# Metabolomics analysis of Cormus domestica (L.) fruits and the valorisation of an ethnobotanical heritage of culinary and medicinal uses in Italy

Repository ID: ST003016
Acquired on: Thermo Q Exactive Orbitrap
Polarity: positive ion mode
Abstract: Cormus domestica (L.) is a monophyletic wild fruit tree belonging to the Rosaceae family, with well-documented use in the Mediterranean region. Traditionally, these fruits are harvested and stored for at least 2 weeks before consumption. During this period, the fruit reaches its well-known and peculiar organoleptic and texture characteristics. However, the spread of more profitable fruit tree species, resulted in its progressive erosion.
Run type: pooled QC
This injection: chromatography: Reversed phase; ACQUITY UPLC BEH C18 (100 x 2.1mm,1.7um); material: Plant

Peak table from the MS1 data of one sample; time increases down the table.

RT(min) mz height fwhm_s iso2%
9.97 685.392 4.3e6 3 15
9.97 73.828 2.8e6 3 -
9.97 606.420 2.4e6 2 -
9.97 650.446 2.3e6 2 -
9.97 73.827 2.2e6 2 -
9.97 251.164 1.5e6 3 -
9.97 634.452 1.1e6 2 -
9.98 321.182 9.3e6 3 -
9.98 343.195 8.4e6 3 -
9.98 754.521 4.7e6 3 -
9.98 74.379 4.2e6 2 -
9.98 74.377 3.4e6 3 -
9.98 694.473 1.8e6 2 -
9.98 74.490 1.5e6 2 -
9.98 78.720 1.5e6 3 -
9.98 648.467 1.4e6 3 -
9.98 74.489 1.3e6 2 -
9.98 333.165 1.3e6 2 -
9.98 78.719 1.3e6 3 -
9.98 73.940 1.0e6 3 -
9.98 365.208 7.3e6 2 -
9.98 387.221 5.1e6 2 -
9.98 391.233 4.9e6 3 -
9.98 402.357 3.8e6 3 -
9.98 729.418 3.5e6 3 -
9.98 79.075 3.1e6 10 -
9.98 79.271 2.6e6 3 -
9.98 79.269 2.4e6 3 -
9.98 773.444 2.0e6 3 -
9.98 355.178 1.5e6 2 -
9.98 84.162 1.5e6 3 -
9.98 781.432 1.4e6 2 -
9.98 84.161 1.4e6 3 -
9.98 335.206 1.2e6 2 -
9.98 79.382 1.1e6 3 -
9.99 779.514 7.2e6 3 12
9.99 445.278 6.1e6 3 -
9.99 423.265 3.8e6 3 -
9.99 823.540 3.5e6 2 13
9.99 431.248 2.7e6 2 -
